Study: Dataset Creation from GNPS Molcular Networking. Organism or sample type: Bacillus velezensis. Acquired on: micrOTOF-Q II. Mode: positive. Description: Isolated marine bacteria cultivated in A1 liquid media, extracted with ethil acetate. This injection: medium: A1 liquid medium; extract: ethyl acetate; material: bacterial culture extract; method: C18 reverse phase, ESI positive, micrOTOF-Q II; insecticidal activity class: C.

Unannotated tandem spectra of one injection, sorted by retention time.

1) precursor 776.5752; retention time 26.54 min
mz|Height
117.0811|20
133.0847|21
261.2264|20
269.0930|13
301.2754|29
349.2513|12
353.2227|22
375.2335|45
376.2368|24
430.0854|12
469.3217|19
481.3461|15
484.2837|14
505.2205|12
529.3220|18
591.3593|24
759.5385|238
760.5453|73
761.5426|35
763.5160|124
769.7928|21
776.5677|999

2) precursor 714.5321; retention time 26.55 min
mz|Height
115.0761|55
117.0825|27
157.1205|39
270.0275|38
285.2562|25
316.1202|24
343.1349|35
375.2332|51
389.2910|35
405.2512|27
423.2916|34
424.3080|23
441.2991|29
517.2828|33
523.4606|98
524.4908|25
541.3930|30
697.5034|96
698.5107|49
699.4693|25
712.4466|61
714.5265|999

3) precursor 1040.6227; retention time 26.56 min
mz|Height
105.0678|525
106.0815|68
109.0627|52
121.0588|55
133.0761|105
133.1376|59
270.1537|49
271.0290|56
297.2477|50
329.1930|230
351.0666|61
423.3015|80
424.3221|55
488.2635|51
503.1024|55
535.3254|57
697.2714|55
732.9498|56
914.6772|50
1024.5800|78
1025.5714|58
1040.6279|999

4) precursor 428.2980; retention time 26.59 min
mz|Height
91.0541|25
103.0503|20
104.0530|25
105.0637|24
121.0627|26
271.1549|999
272.1606|144
277.2162|69
299.1494|114
383.2773|50
428.3025|135

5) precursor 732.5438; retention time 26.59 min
mz|Height
121.0623|51
133.0855|36
261.2199|79
283.1747|24
301.2780|45
302.2803|21
305.2411|68
309.1905|22
331.2477|23
349.2576|31
353.2156|42
425.2143|25
547.3233|30
579.3354|44
633.4589|22
675.4651|33
715.5148|378
716.5157|118
717.5161|55
719.4868|623
720.4929|35
732.5458|999

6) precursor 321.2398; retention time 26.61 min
mz|Height
46.9856|781
91.0523|636
103.0521|799
108.0693|690
267.1645|872
269.2263|999
285.1540|236
288.1920|182
294.2492|527
305.1359|309
307.1109|254
319.1930|690

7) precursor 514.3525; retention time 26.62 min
mz|Height
107.0555|89
119.0859|110
121.0926|91
269.1787|72
291.2335|176
291.3127|75
305.2427|90
315.1816|122
327.1981|290
328.1994|74
335.2537|278
355.2113|209
359.2107|138
373.2142|101
391.2955|376
393.3131|236
394.3092|84
419.2890|186
437.3021|999
438.3065|243
499.3583|176
500.3725|68

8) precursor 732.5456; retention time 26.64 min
mz|Height
117.0912|10
121.0631|14
133.0834|54
301.2749|35
302.2762|16
305.2461|27
309.1978|14
353.2197|11
397.2615|11
423.3268|9
441.2681|11
547.3248|24
627.4609|13
633.4475|12
634.4290|11
715.5158|290
716.5185|98
717.5159|27
719.4875|132
720.5037|13
730.5163|11
732.5434|999

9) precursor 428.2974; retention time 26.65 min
mz|Height
93.0659|21
103.0476|29
109.0599|22
119.0832|22
121.0651|92
165.0941|26
271.1523|999
272.1578|50
277.2121|121
299.1456|146
300.1623|22
384.2780|28
428.3003|138

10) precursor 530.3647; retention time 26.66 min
mz|Height
87.0395|41
103.0499|45
105.0676|44
111.0409|38
121.0644|91
154.0925|44
263.1611|32
273.1415|97
277.2153|210
278.2192|34
321.2461|89
327.2021|37
359.2142|32
383.3149|34
384.3086|56
401.2106|237
511.3762|121
512.3784|68
513.3419|86
514.3191|41
515.3549|42
530.3670|999

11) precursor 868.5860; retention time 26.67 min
mz|Height
119.0812|336
133.0697|575
259.1577|398
270.0205|336
310.1858|407
357.1398|424
377.7225|380
397.0951|433
412.3519|424
423.3113|539
449.2982|336
507.4675|354
547.8245|407
574.3657|354
735.2545|398
735.3926|583
834.4579|424
851.6005|734
852.5664|999
853.6169|486
854.4158|433
868.5834|557

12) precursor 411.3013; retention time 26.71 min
mz|Height
91.0515|341
93.0638|120
97.0884|111
103.0498|249
107.1042|99
115.0702|99
118.0752|90
121.0617|425
125.1252|124
128.0635|95
147.0803|81
271.1506|999
285.1780|93
291.2231|154
335.2375|86
352.3987|111
357.2580|113
365.3174|104
369.3795|84
396.3930|120
397.3013|97
409.2882|350

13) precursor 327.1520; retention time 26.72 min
mz|Height
91.0557|685
93.9632|105
103.0612|290
121.0596|999
127.0372|383
165.0882|441
268.1239|186
275.2611|465
282.9185|186
283.1859|221
283.9030|70
285.0296|267
291.2516|372
297.2047|430
325.1841|465

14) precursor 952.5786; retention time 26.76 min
mz|Height
103.0667|304
105.0628|999
300.1725|327
349.1899|224
357.0225|230
357.1136|201
373.1179|253
418.8466|218
462.2928|207
542.1550|293
550.3578|247
561.1841|293
595.3186|264
678.8268|253
692.3891|224
796.4987|310
798.4823|230
819.4323|224
828.3060|201
914.1291|201
935.7708|224
937.4820|230

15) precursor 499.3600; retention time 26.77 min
mz|Height
91.0486|263
93.0639|125
105.0648|275
107.0528|87
121.0665|200
133.0761|67
271.1579|142
291.2319|999
297.1598|70
311.2765|65
327.2800|75
335.2618|194
356.2374|65
357.1356|86
358.1373|113
359.2028|416
423.3129|99
441.3196|118
463.3250|72
467.3136|65
483.3559|69
485.3459|947

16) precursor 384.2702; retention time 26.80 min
mz|Height
103.0528|335
105.0556|357
106.0640|357
113.0950|139
121.0669|759
123.1152|248
130.0618|649
256.1379|335
277.2155|175
279.2549|292
285.2623|321
291.2268|860
299.0685|343
303.2242|328
315.8998|175
327.1850|255
333.2719|255
343.1308|379
348.1566|226
367.2436|277
367.3607|197
384.2744|999

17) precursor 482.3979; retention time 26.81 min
mz|Height
113.1387|73
115.0478|83
119.0764|73
133.0861|246
136.0719|83
264.2623|79
277.2101|121
283.1735|999
284.1932|140
315.2964|112
340.1762|77
347.0912|95
357.1570|90
363.2444|94
391.2725|77
439.1939|90
439.3012|140
464.3668|79
465.3827|777
466.4009|184
467.3205|101
480.3368|88

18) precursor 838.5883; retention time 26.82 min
mz|Height
101.0574|434
105.0740|549
109.0649|352
121.0876|500
278.1888|418
288.0945|385
292.0423|369
294.1328|377
306.2475|508
328.2093|352
364.7830|344
419.2752|393
427.0773|360
430.8137|344
442.0476|418
452.8330|360
521.0790|418
560.5953|352
636.3948|336
739.4787|712
825.5366|483
838.5924|999

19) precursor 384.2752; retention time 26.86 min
mz|Height
91.0490|148
100.0754|247
103.0481|238
121.0607|999
122.0598|273
123.1372|129
133.0820|170
147.0785|145
255.1166|145
272.1363|119
277.2050|138
289.2733|132
292.2349|132
294.8791|125
306.2642|125
308.2854|141
323.3937|145
343.1468|119
344.2232|170
348.2825|125
349.2704|125
382.4388|122

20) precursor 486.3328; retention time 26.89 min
mz|Height
87.0343|134
118.0794|191
121.0706|110
267.1219|145
277.2143|270
286.2200|92
293.1704|186
310.1709|90
315.1796|156
321.2506|158
343.2212|97
353.1819|99
357.1902|386
358.1945|199
359.2027|131
423.2955|138
466.3896|177
467.3668|99
469.3059|191
483.4214|92
484.3840|116
486.3399|999

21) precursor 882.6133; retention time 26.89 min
mz|Height
205.2428|796
299.2684|702
321.2533|578
334.1935|687
343.1282|578
343.2174|796
357.1563|827
363.2702|780
365.2331|656
378.1312|640
397.3738|905
423.3283|999
440.1244|624
450.4347|624
454.2848|796
515.2371|609
551.9805|593
553.3273|593
590.2594|718
598.0244|609
648.9040|593
733.4470|609

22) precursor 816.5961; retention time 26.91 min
mz|Height
109.1269|48
248.1766|48
336.2463|58
337.2434|47
352.2400|51
355.2582|999
356.2654|501
357.3379|71
373.2921|47
710.5335|47
721.5488|60
746.5427|59
763.5388|73
764.5305|116
765.5828|77
766.5550|51
782.5624|223
783.5692|78
799.5757|147
800.5745|189
801.5693|93
816.5909|221

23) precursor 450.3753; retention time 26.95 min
mz|Height
95.0710|176
98.0562|165
101.0683|149
107.0847|172
109.0948|218
145.1173|999
275.2694|161
277.2052|168
279.2224|302
289.2386|165
301.2444|165
305.2032|165
316.0819|191
329.1898|207
334.1912|149
361.2921|241
363.2902|149
366.2985|260
369.3069|184
376.1335|149
417.2857|172
444.5381|191

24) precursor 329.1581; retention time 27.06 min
mz|Height
95.0786|999
103.0220|141
110.9981|327
111.0798|248
115.0530|451
259.1481|362
271.0476|433
272.7913|186
275.2115|380
277.2081|424
283.1626|407
287.0844|203
289.9698|150
293.2393|186
309.3181|80
327.0406|97
327.2445|203
327.3748|248

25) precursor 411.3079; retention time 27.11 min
mz|Height
91.0532|437
95.0774|245
100.0733|284
103.0629|278
105.0614|542
107.0802|298
116.0599|258
135.0839|311
271.1570|410
275.9385|258
291.2266|999
293.0624|271
297.0918|265
301.2751|265
325.1873|271
346.0486|271
358.2666|284
369.3682|284
371.1616|390
387.1403|251
397.2861|258
409.2953|562

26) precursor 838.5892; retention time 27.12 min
mz|Height
131.1097|77
133.0822|68
135.1012|68
149.0947|74
291.2200|87
292.0522|72
293.2331|78
307.1745|87
330.2030|69
333.2370|152
433.3118|102
439.2776|122
518.3029|68
581.4913|71
745.5115|109
746.5181|109
747.5248|80
804.2238|78
821.5405|103
822.5585|162
823.5021|72
838.5849|999

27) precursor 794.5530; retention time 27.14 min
mz|Height
133.0848|54
273.2147|29
291.2257|82
292.2339|30
319.2414|24
321.2402|27
335.2755|43
349.1902|28
358.1583|22
415.2426|25
425.2241|51
426.2126|26
427.3051|35
613.4523|26
643.4401|24
701.4695|55
702.4751|74
777.5224|70
778.5229|67
779.5277|74
780.5455|22
794.5497|999

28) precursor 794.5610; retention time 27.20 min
mz|Height
91.0497|16
107.0784|15
121.0751|25
123.0766|16
291.2246|91
292.2256|16
300.2281|13
317.2489|14
335.2491|21
351.2589|11
387.2267|11
389.2646|13
425.2064|28
643.4456|25
701.4847|68
702.4771|78
703.4660|16
777.5310|62
778.5424|139
779.5291|31
790.2693|13
794.5580|999

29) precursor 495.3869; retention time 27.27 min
mz|Height
108.0360|60
110.0999|57
115.0780|56
127.1109|67
130.0413|551
133.0744|133
248.0372|66
291.2233|63
293.2337|68
311.0321|63
321.2312|54
323.2118|57
332.2589|63
338.0861|51
355.3253|224
357.1434|192
376.1927|65
398.1863|52
461.3390|101
462.3202|127
478.3173|52
493.2910|999

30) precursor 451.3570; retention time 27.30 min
mz|Height
95.0844|29
108.0911|36
115.0994|40
263.0973|39
279.2692|51
281.0682|29
293.0859|29
298.2268|29
308.1866|33
311.2422|48
313.2061|34
339.2631|36
347.0703|37
355.1387|29
362.1903|31
405.2961|29
413.2680|58
416.3228|32
437.3386|40
448.8606|36
449.0187|27
449.2661|999

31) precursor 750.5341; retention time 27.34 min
mz|Height
105.0642|10
107.0731|13
117.0903|11
119.0450|16
121.0623|35
131.0687|10
291.2323|45
292.2255|13
333.2525|10
335.2564|22
367.2701|15
425.2184|14
531.3086|18
599.4121|18
657.4544|111
658.4584|40
733.5037|132
734.5161|68
735.5099|19
747.5566|11
748.5421|15
750.5318|999

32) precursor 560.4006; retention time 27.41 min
mz|Height
91.0503|37
105.0683|60
107.0492|41
119.0785|59
121.0646|146
133.0848|109
291.2294|112
305.2473|332
306.2454|84
315.1737|54
331.2626|42
349.2685|137
350.2777|48
359.2047|61
399.2374|88
403.2305|761
404.2334|141
405.2426|43
417.2511|44
543.3867|999
544.3901|301
545.3951|67

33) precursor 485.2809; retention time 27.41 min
mz|Height
63.9625|92
95.0768|60
100.0816|80
104.0596|71
113.1368|61
131.0781|54
133.0774|67
283.1743|262
284.1793|63
319.1630|60
341.2232|56
349.0588|52
357.1384|62
359.2055|54
384.3232|53
441.2729|57
448.4483|82
465.3761|109
466.4566|999
467.4610|587
468.4676|78
483.2964|56

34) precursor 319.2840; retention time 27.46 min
mz|Height
107.0704|999
147.0383|354
259.2993|408
286.2171|311
303.1696|548
303.2703|344
317.1108|601

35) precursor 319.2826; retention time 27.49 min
mz|Height
90.0514|76
104.0542|296
106.9847|186
109.1161|135
133.0804|999
212.8409|144
257.1206|296
299.0863|296
301.0574|296
302.3010|313
317.1275|313

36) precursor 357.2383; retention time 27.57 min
mz|Height
109.0938|71
121.0997|50
190.0439|53
222.9666|68
258.2113|47
270.0337|31
289.2178|37
297.3100|85
300.2142|71
303.2984|61
309.3225|59
310.0439|58
320.9685|33
321.2641|79
323.2470|86
328.1256|37
337.0477|68
339.2499|74
340.2893|52
355.0343|24
355.2880|999

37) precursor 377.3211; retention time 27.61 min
mz|Height
91.0555|417
105.0813|417
120.0853|295
165.0644|209
268.1741|191
268.9728|182
279.2275|339
283.9332|156
313.0324|339
317.1770|252
327.1414|278
335.1328|165
337.2534|278
341.2230|487
343.2140|330
360.0930|287
361.1974|382
361.3579|174
363.2972|999
364.2995|261
375.2435|495
375.3775|295

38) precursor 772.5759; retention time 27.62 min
mz|Height
130.0320|75
280.1904|106
283.2751|96
306.7453|96
330.1689|82
346.2172|82
347.2126|91
364.3136|74
406.8857|82
423.2878|206
433.2880|79
455.0633|91
465.3460|79
500.3148|77
523.3813|82
602.4120|77
659.4818|113
677.4705|284
678.4814|242
683.6813|77
755.5555|245
772.5658|999

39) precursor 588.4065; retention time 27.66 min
mz|Height
101.0569|805
104.0735|55
107.0873|34
119.0432|73
120.9398|34
270.0317|42
285.2957|36
291.2304|59
297.2447|39
308.2969|35
317.2466|45
371.2301|35
423.2957|43
437.2746|46
440.3083|38
476.2667|41
495.3217|59
571.3669|39
573.3940|63
585.4988|53
586.4420|34
588.4073|999

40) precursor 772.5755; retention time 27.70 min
mz|Height
95.0475|34
115.0609|41
155.0879|43
260.0905|33
286.1273|36
287.8466|33
309.0526|38
311.2505|54
331.3033|33
333.2455|33
338.1013|38
339.2304|39
389.2734|53
423.3093|55
445.1203|59
523.3670|52
602.1295|35
677.4803|269
678.4836|93
755.5692|41
756.5675|90
772.5692|999

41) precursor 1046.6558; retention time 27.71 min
mz|Height
115.0735|26
119.0939|33
163.0723|80
270.0463|25
273.2863|24
277.2144|141
278.2199|41
295.1473|47
303.2197|43
322.1915|26
324.2060|28
373.1195|70
423.2936|31
535.3231|25
537.1371|28
632.4213|29
647.3942|25
726.5613|23
886.2852|25
930.5009|25
933.6037|41
1046.6475|999

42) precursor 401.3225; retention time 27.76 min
mz|Height
91.0479|105
95.0769|143
105.0704|61
109.0915|46
113.0957|30
119.0884|48
121.0960|55
123.1144|31
125.0947|30
259.2047|98
271.1527|39
277.2151|890
278.2149|122
281.2033|42
295.2249|999
296.2304|177
297.2296|45
347.2819|81
365.3009|480
366.3071|109
383.3039|38
399.3046|204

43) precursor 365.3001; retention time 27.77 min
mz|Height
93.0709|294
95.0823|266
103.0453|228
105.0724|377
107.0483|139
109.0947|178
120.9692|244
274.3291|94
277.2253|194
278.1327|222
291.2268|250
295.0763|111
295.2187|999
298.9722|111
318.2666|272
319.1216|161
320.1287|283
348.2889|172
349.2153|261
349.8072|72
363.1837|183
365.3023|782

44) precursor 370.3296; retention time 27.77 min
mz|Height
96.0383|27
99.0589|35
101.0471|27
106.0853|440
109.0859|27
121.0619|28
129.0516|29
130.0388|33
212.1993|35
219.8939|29
256.9632|25
265.2441|34
309.2732|218
311.2826|24
321.1057|31
324.3242|30
330.1705|25
352.3130|39
353.3062|31
368.1512|25
368.4217|999
370.3260|445

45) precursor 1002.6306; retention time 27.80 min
mz|Height
105.0667|15
117.0689|24
119.0894|28
120.0832|23
121.0639|18
163.0802|89
164.0761|23
277.2235|63
278.2203|24
293.0663|13
295.1527|14
409.3058|14
423.3111|78
424.3147|19
538.1827|14
604.3870|26
604.6416|14
757.4578|14
758.4597|20
869.5747|17
989.4199|14
1002.6336|999

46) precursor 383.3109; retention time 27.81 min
mz|Height
91.0552|171
93.0666|131
103.0531|334
105.0695|306
107.0540|167
113.0890|98
119.0727|55
121.0621|309
165.0876|102
251.0539|58
252.0491|172
273.0321|293
275.2654|54
277.2333|129
291.2296|999
292.2345|122
295.2231|215
305.2469|111
347.2932|102
363.3235|62
366.4004|68
381.3109|76

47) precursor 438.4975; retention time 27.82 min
mz|Height
111.0647|10
133.0867|32
270.0392|9
285.1677|15
286.1905|13
289.2261|12
290.2087|18
291.0508|9
311.2439|9
317.2289|9
324.0753|12
357.1564|28
360.2590|10
365.0880|11
393.1789|9
421.3489|104
422.3641|10
423.3470|9
424.3535|11
436.2559|10
436.3886|17
438.4998|999

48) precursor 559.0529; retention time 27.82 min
mz|Height
107.0492|218
119.0843|66
121.0607|152
135.0787|62
273.2095|68
291.2350|110
305.2466|175
341.1925|77
349.2728|177
385.1403|65
399.2405|99
403.2291|435
404.2257|172
417.2389|96
423.3061|999
424.3002|301
425.1978|60
427.8096|64
455.3347|71
525.3746|117
543.3813|642
544.3928|131

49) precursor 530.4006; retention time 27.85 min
mz|Height
121.0620|127
131.0681|67
261.2194|91
271.1502|124
287.2366|231
291.2277|999
292.2318|185
293.1655|157
305.2481|295
311.1880|556
312.1962|89
329.1913|130
331.2581|293
335.2487|114
349.2726|129
355.2074|224
359.1966|85
373.2253|141
437.3222|172
455.3327|105
513.3735|566
514.3799|168

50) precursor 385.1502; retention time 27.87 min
mz|Height
91.0498|440
93.0640|83
103.0522|291
105.0690|248
107.0489|252
108.0803|105
119.0717|137
121.0638|999
133.0808|145
135.0713|248
165.0802|83
231.8409|100
273.0280|246
277.2117|148
291.2295|997
292.2328|208
295.2187|366
333.2652|154
355.1262|86
383.2357|165
383.3398|85
385.1496|143

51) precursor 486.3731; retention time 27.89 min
mz|Height
91.0517|382
105.0704|187
119.0798|179
121.0610|261
165.0898|143
261.2094|128
271.1573|136
277.2167|146
287.2281|102
291.2253|131
305.2437|999
306.2426|206
311.1908|433
315.1794|283
329.1945|321
335.2487|202
343.2112|161
345.2709|115
431.3264|182
467.3893|124
469.3537|516
470.3479|214

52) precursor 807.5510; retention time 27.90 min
mz|Height
133.1033|510
275.2156|413
300.1792|358
306.2382|400
329.2858|407
340.7083|372
350.2858|351
350.7685|393
370.2420|379
397.2706|482
406.2779|365
409.2822|710
423.3058|854
424.3021|889
531.3190|400
532.3281|372
657.4604|999
658.4618|482
733.5355|386
791.5186|503
792.5711|365
800.0582|503

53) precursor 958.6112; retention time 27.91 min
mz|Height
117.0667|543
119.0814|244
163.0783|847
259.2180|228
276.2047|228
277.2189|918
278.2141|364
280.2172|261
299.2598|266
325.0550|244
373.1075|239
423.3043|999
424.3173|277
440.1393|244
596.1422|375
619.6505|309
690.0709|261
704.2300|282
751.3959|239
823.4478|309
923.8270|250
948.2953|261

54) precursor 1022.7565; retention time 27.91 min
mz|Height
117.0958|50
295.1982|30
314.2095|36
328.8715|30
331.2442|30
349.2505|59
353.2341|35
367.3268|31
423.3164|79
424.3067|41
499.0725|32
523.3907|33
599.0734|33
627.3188|31
631.4073|43
640.4564|38
752.5106|34
887.5630|38
907.9467|33
910.5294|38
1005.7407|84
1022.7546|999

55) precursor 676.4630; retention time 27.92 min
mz|Height
121.0984|28
291.2299|43
292.7160|26
311.1994|39
314.2632|26
316.1163|36
317.2497|51
335.2420|29
363.2036|28
365.2738|29
397.3366|37
423.2916|38
459.2761|25
496.3755|26
537.5013|30
542.2200|26
644.3660|29
660.4490|43
661.4345|109
662.4502|57
674.4624|47
676.4595|999

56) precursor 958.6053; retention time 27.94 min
mz|Height
91.0494|79
117.0657|69
119.0822|130
121.0571|130
163.0740|349
164.0731|85
277.2104|276
278.2113|95
323.2935|69
358.1595|81
369.7637|70
409.3597|62
423.3126|276
424.3008|92
472.3356|62
576.4799|61
631.3724|73
763.0239|75
763.6758|66
781.6732|95
826.0574|73
958.6061|999

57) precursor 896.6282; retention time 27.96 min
mz|Height
121.0614|674
249.2057|476
291.2272|627
324.1850|604
367.0731|859
368.1181|558
398.1984|441
407.3204|465
423.3218|627
424.3230|999
425.3919|569
498.4765|616
545.2578|964
620.3467|720
623.5813|593
624.4330|558
659.5558|453
671.3390|453
686.6304|500
764.2178|627
863.5490|604
881.6092|871

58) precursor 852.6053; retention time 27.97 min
mz|Height
133.0860|485
300.0518|603
307.1651|416
310.0266|395
343.2086|388
356.0815|388
357.0693|735
358.0882|846
359.0656|513
360.0400|500
371.0871|652
373.1002|999
374.0959|409
423.3009|624
431.0691|673
446.1244|534
447.1020|603
448.1213|666
449.1086|500
542.1621|853
702.4949|513
836.5635|680

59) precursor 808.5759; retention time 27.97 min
mz|Height
104.0522|99
106.0327|87
107.0783|258
291.2481|85
326.0362|88
338.0855|101
394.2651|99
423.3148|244
442.2753|111
497.3170|136
498.3145|163
532.2923|87
657.4572|115
658.3217|88
658.4302|177
659.4669|106
691.6241|101
693.9374|103
791.5578|92
792.5532|163
793.5429|94
808.5698|999

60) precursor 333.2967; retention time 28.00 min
mz|Height
78.0513|108
105.0717|756
107.0662|513
117.0625|580
137.0223|621
151.0925|500
278.7585|162
293.2214|230
296.7659|216
307.2196|554
331.2095|999
331.3055|513

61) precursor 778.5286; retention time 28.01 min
mz|Height
107.0091|35
115.0749|581
121.0662|52
127.0682|37
159.0910|35
262.1883|33
277.2053|44
279.7060|68
307.2605|48
328.0667|36
349.2365|35
358.1417|39
395.8008|33
409.1948|34
423.2957|44
426.3279|43
474.3051|33
628.3818|33
644.4093|39
654.5066|37
761.4965|43
778.5244|999

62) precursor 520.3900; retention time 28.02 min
mz|Height
99.0731|144
117.0895|235
119.0820|93
123.1124|98
270.0714|459
271.0662|183
288.0836|999
291.2177|225
299.2888|134
311.2613|149
330.1297|197
344.0693|197
349.2435|243
386.1149|199
397.2098|101
404.1506|134
405.3023|101
465.3336|103
483.3437|137
485.3355|135
510.1711|101
518.3398|276

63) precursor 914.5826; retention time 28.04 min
mz|Height
91.0528|732
135.1338|379
278.2164|629
293.1453|344
309.2952|379
392.2259|336
393.1638|344
423.2969|999
424.3243|344
428.9099|362
494.8071|370
518.3339|327
559.3530|405
564.3260|353
571.4534|319
576.2517|310
597.3171|344
604.2002|301
605.1672|301
779.4697|456
780.4263|310
911.2688|327
